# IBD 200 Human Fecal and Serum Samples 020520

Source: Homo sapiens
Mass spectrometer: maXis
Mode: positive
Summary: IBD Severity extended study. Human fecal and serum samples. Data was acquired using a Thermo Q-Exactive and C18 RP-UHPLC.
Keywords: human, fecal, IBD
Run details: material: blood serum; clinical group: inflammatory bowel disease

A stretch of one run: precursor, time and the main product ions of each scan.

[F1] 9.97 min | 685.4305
184.0739[100], 185.0747[5], 685.4357[18]

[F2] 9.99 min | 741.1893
149.0451[7], 184.0729[100], 221.0826[6], 281.0507[18], 282.0498[5], 299.0616[11], 300.0640[6], 341.0216[5],
359.0291[5], 429.0816[5]

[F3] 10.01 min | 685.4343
184.0733[100], 685.4313[33]

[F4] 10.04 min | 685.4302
184.0747[100], 685.4372[14]

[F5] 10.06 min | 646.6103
250.2551[9], 262.2525[100], 263.2535[25], 264.2676[31], 265.2741[8], 280.2611[17], 282.2737[15], 309.1268[6],
628.6096[7], 643.5253[7]

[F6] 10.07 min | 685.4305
184.0730[100], 685.4328[16]

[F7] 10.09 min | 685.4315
184.0731[100], 685.4344[16]

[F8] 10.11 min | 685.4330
184.0737[100], 195.1017[4], 685.4325[19]

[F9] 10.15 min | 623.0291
262.2535[27], 393.9694[9], 413.9780[8], 415.9738[9], 475.9919[12], 477.9885[21], 540.0042[69], 541.0137[9],
558.0153[17], 623.0291[100]

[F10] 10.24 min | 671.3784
141.0983[2], 223.0954[3], 227.1331[3], 321.3134[2], 338.3365[3], 613.5328[3], 669.3160[2], 669.4944[3],
671.3804[100]

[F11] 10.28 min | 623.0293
393.9719[14], 413.9749[7], 415.9723[7], 455.9856[9], 475.9910[14], 477.9883[33], 540.0037[81], 541.0033[8],
558.0162[22], 623.0281[100]

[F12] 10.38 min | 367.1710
69.0697[100], 109.0998[49], 110.1004[54], 137.0571[85], 144.1350[54], 179.0683[68], 179.1051[55], 181.0838[54],
309.1409[61], 365.1950[56]

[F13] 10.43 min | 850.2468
223.0653[24], 355.0706[100], 356.0706[39], 357.0676[24], 359.0277[22], 371.1010[72], 372.1017[28], 373.0999[18],
429.0868[23], 445.1212[22]

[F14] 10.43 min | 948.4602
151.0821[6], 184.0710[10], 389.9235[5], 721.4681[24], 722.4697[7], 780.5486[100], 781.5458[38], 782.5673[16],
787.6049[6], 804.5522[6]

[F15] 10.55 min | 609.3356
115.9611[4], 193.0831[5], 197.0800[5], 251.1292[8], 309.1422[4], 309.3233[4], 440.2323[5], 607.1625[4],
607.3210[14], 609.3365[100]

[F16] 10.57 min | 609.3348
197.0822[4], 269.1365[4], 311.1394[5], 321.1341[4], 323.1464[5], 365.1571[5], 551.3240[6], 607.3195[8],
607.3890[4], 609.3366[100]

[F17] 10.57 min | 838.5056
184.0749[96], 597.4865[17], 721.4725[22], 722.4763[11], 780.5432[100], 781.5490[54], 834.5897[15], 834.6499[11],
835.6039[22], 838.5066[16]

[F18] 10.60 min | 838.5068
184.0731[100], 597.4826[11], 721.4720[24], 722.4791[7], 780.5453[59], 781.5497[35], 834.5861[8], 835.5986[6],
836.6043[12], 838.4990[11]

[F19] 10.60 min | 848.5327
184.0712[13], 275.9684[15], 355.0704[18], 371.0928[10], 502.3345[14], 721.4802[14], 722.4696[12], 780.5457[100],
781.5501[52], 782.5480[14]

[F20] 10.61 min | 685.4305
115.9632[9], 123.0438[6], 184.0742[72], 195.1005[10], 210.0876[6], 235.1329[6], 397.1828[5], 683.3216[6],
683.6271[10], 685.4302[100]

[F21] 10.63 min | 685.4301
123.0423[10], 124.9994[6], 181.0816[8], 184.0726[100], 269.1019[7], 277.1408[6], 683.4337[6], 683.5929[7],
683.6244[10], 685.4338[69]

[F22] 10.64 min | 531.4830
117.9609[6], 123.0422[13], 165.0522[6], 209.0759[6], 271.1121[5], 281.1364[6], 307.1078[7], 363.1726[5],
529.4092[5], 531.4830[100]

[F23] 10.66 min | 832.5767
146.9828[35], 184.0742[100], 647.5029[24], 649.5125[21], 771.4916[23], 773.5019[27], 774.4986[15], 780.5457[32],
830.5589[28], 832.5781[51]

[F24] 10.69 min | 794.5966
86.0977[6], 146.9827[4], 184.0733[100], 185.0768[12], 437.2089[6], 749.4958[4], 792.5748[6], 794.6069[11]

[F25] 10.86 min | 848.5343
146.9805[12], 502.3278[4], 597.4761[17], 598.4812[6], 721.4753[30], 722.4731[6], 780.5450[100], 781.5514[30],
782.5504[13], 846.6395[9]

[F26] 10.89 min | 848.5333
146.9808[11], 575.5064[5], 597.4860[12], 598.4855[7], 721.4733[26], 722.4785[12], 780.5446[100], 781.5471[46],
782.5592[13], 846.6387[7]

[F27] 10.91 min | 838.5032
184.0726[32], 597.4783[20], 598.4771[12], 721.4657[27], 780.5443[100], 781.5487[77], 782.5494[12], 834.5920[17],
835.5883[9], 838.5062[17]

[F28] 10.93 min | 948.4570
184.0771[8], 597.4714[4], 721.4791[20], 722.4773[9], 780.5464[100], 781.5458[45], 782.5478[15]

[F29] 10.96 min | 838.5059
86.0961[7], 146.9835[11], 184.0733[16], 597.4827[12], 721.4726[30], 722.4839[13], 780.5477[100], 781.5510[46],
782.5446[13], 838.4943[16]

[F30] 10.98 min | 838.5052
184.0711[25], 597.4769[11], 721.4704[21], 722.4884[5], 780.5430[100], 781.5504[33], 782.5556[10], 835.5886[8],
836.5895[5], 838.5092[10]
